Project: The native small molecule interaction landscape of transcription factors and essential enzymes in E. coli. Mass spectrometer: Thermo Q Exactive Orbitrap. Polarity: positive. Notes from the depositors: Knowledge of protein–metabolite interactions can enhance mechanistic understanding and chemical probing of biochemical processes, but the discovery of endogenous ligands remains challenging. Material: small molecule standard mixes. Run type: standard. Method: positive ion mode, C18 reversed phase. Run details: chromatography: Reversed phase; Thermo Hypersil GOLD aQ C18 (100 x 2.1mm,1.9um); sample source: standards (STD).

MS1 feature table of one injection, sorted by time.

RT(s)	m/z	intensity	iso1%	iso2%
357	210.973	2.9e4	-	-
357	247.169	2.8e4	-	-
358	335.257	5.0e4	-	-
358	429.248	3.8e4	-	-
358	354.291	3.1e4	-	-
359	281.051	3.0e5	-	-
359	409.115	2.8e5	30	-
359	313.078	2.4e5	-	-
359	300.061	2.0e5	-	-
359	445.120	1.9e5	35	-
359	225.043	1.6e5	-	-
359	298.081	1.5e5	-	-
359	301.059	1.3e5	-	-
359	297.046	1.3e5	-	-
359	241.038	9.0e4	-	-
359	239.059	8.4e4	-	-
359	312.290	7.0e4	-	-
359	227.022	6.7e4	-	-
359	429.089	5.1e4	-	-
359	239.076	4.9e4	-	-
359	224.063	4.5e4	-	-
359	421.368	4.1e4	-	-
360	278.246	1.4e5	-	-
360	274.254	3.5e4	-	-
360	331.320	2.9e4	-	-
361	353.341	1.6e5	-	-
361	375.325	5.4e4	-	-
362	427.305	6.8e4	-	-
362	326.378	5.5e4	-	-
363	424.310	4.8e4	-	-
363	383.315	3.5e4	-	-
364	381.206	2.0e5	-	-
364	353.287	1.3e5	-	-
364	346.331	1.2e5	-	-
364	405.335	6.6e4	-	-
364	282.222	5.0e4	-	-
364	285.221	4.8e4	-	-
365	970.554	5.6e4	-	-
365	415.321	5.3e4	-	-
366	633.455	3.8e4	-	-
366	479.373	3.3e4	-	-
367	330.337	2.8e5	21	-
367	628.500	2.8e5	34	-
367	501.376	1.8e5	24	-
367	369.298	1.8e5	32	86
367	270.279	1.2e5	-	-
367	716.553	1.0e5	-	-
367	545.402	8.8e4	-	-
367	529.178	8.1e4	-	-
367	433.331	6.1e4	-	-
367	760.579	5.9e4	-	-
367	281.295	5.7e4	-	-
367	364.342	5.5e4	-	-
367	335.237	5.3e4	-	-
367	356.285	5.3e4	-	-
367	273.221	4.5e4	-	-
367	479.394	4.5e4	-	-
367	362.326	4.1e4	-	-
367	442.302	3.8e4	-	-
367	382.284	3.6e4	-	-
368	374.307	3.7e5	19	-
368	385.204	3.6e5	23	-
368	421.180	3.0e5	26	37
368	357.281	2.7e5	21	-
368	395.296	2.2e5	28	-
368	684.613	2.1e5	47	-
368	672.526	1.8e5	43	-
368	415.237	1.6e5	-	-
368	378.266	1.5e5	-	-
368	429.214	1.4e5	-	-
368	351.251	1.4e5	-	-
368	393.279	1.4e5	-	-
368	367.227	1.2e5	-	-
368	397.273	1.1e5	-	-
368	373.311	1.1e5	-	-
368	444.217	1.1e5	-	-
368	159.699	1.0e5	-	-
368	221.226	1.0e5	-	-
368	531.134	1.0e5	-	-
368	435.204	9.1e4	-	-
368	458.233	9.1e4	46	-
368	423.270	9.0e4	-	-
368	337.292	8.4e4	-	-
368	430.213	8.4e4	-	-
368	453.191	8.0e4	-	-
368	388.322	7.7e4	-	-
368	413.198	7.7e4	-	-
368	367.245	6.5e4	-	-
368	391.357	5.2e4	-	-
368	295.263	5.0e4	-	-
368	377.340	4.9e4	-	-
368	712.644	4.7e4	-	-
368	590.390	3.8e4	-	-
368	411.290	3.6e4	-	-
368	303.232	3.2e4	-	-
369	457.350	3.7e5	25	-
369	413.324	2.4e5	25	-
369	408.368	2.0e5	33	-
369	265.253	1.8e5	20	-
369	435.345	1.7e5	29	-
369	441.394	7.1e4	-	-
369	423.383	6.4e4	-	-
369	419.301	5.2e4	-	-
369	383.206	4.7e4	-	-
369	167.143	3.8e4	-	-
370	304.261	2.5e5	19	-
370	391.342	1.3e5	-	-
370	247.242	1.0e5	-	-
370	435.368	9.7e4	-	-
370	628.195	6.9e4	-	-
370	589.428	6.7e4	-	-
370	192.972	5.3e4	-	-
370	283.154	4.1e4	-	-
370	361.310	3.9e4	-	-
370	247.169	3.5e4	-	-
370	225.221	3.5e4	-	-
370	347.294	3.2e4	-	-
371	303.289	7.7e4	-	-
371	425.344	3.5e4	-	-
373	403.282	2.5e5	-	-
373	326.096	1.6e5	-	-
373	261.258	5.3e4	-	-
373	435.383	4.1e4	-	-
373	493.425	3.8e4	-	-
373	441.321	3.7e5	25	-
373	382.303	2.2e5	-	-
373	159.065	1.3e5	-	-
373	546.401	1.1e5	-	-
373	501.342	9.9e4	-	-
373	286.311	8.1e4	-	-
373	722.435	7.2e4	51	-
373	493.388	4.3e4	-	-
373	241.705	3.7e4	-	-
373	275.164	3.4e4	-	-
375	507.403	5.2e4	-	-
376	417.337	4.7e4	-	-
376	395.388	4.1e4	-	-
376	219.138	3.1e4	-	-
377	449.361	9.5e4	-	-
377	604.406	6.7e4	-	-
377	337.273	5.4e4	-	-
377	609.361	4.9e4	-	-
377	347.315	4.7e4	-	-
378	339.326	3.9e4	-	-
379	445.243	7.6e4	-	-
379	309.279	4.3e4	-	-
379	191.107	4.2e4	-	-
380	353.285	1.3e5	-	-
381	368.334	1.7e5	-	-
381	253.180	3.3e4	-	-
381	177.091	3.2e4	-	-
382	430.914	9.9e4	-	-
382	382.321	9.2e4	-	-
382	362.927	8.3e4	-	-
382	158.964	7.5e4	-	-
382	498.902	4.6e4	-	-
382	216.923	4.1e4	-	-
382	193.131	3.8e4	-	-
382	413.216	3.5e4	-	-
382	282.222	3.5e4	-	-
383	367.282	9.8e4	-	-
383	443.228	7.7e4	-	-
383	568.192	6.2e4	-	-
383	476.323	5.6e4	-	-
383	481.426	4.9e4	-	-
383	431.262	4.9e4	-	-
383	429.249	4.5e4	-	-
383	469.352	4.1e4	-	-
383	223.133	3.5e4	-	-
383	169.122	3.0e4	-	-
384	478.178	3.5e5	40	23
384	406.329	3.2e5	33	-
384	483.134	1.8e5	34	-
384	384.348	1.5e5	-	-
384	321.316	5.9e4	-	-
384	519.140	5.4e4	-	-
384	356.352	5.4e4	-	-
384	298.082	4.6e4	-	-
385	329.343	5.5e4	-	-
385	339.199	4.1e4	-	-
386	315.232	3.2e5	-	-
386	177.993	3.4e4	-	-
387	463.377	5.6e4	-	-
387	632.437	4.9e4	-	-
387	637.393	4.8e4	-	-
387	295.152	3.6e4	-	-
388	309.172	1.6e5	-	-
388	341.198	1.1e5	-	-
388	453.338	1.0e5	-	-
388	374.211	8.9e4	-	-
388	439.321	8.6e4	-	-
388	313.205	8.5e4	-	-
388	416.224	7.1e4	-	-
388	365.267	5.5e4	-	-
388	363.178	4.1e4	-	-
388	411.307	3.9e4	-	-
388	301.293	3.8e4	-	-
388	339.288	3.7e4	-	-
389	375.220	2.9e5	20	-
389	309.151	1.8e5	-	-
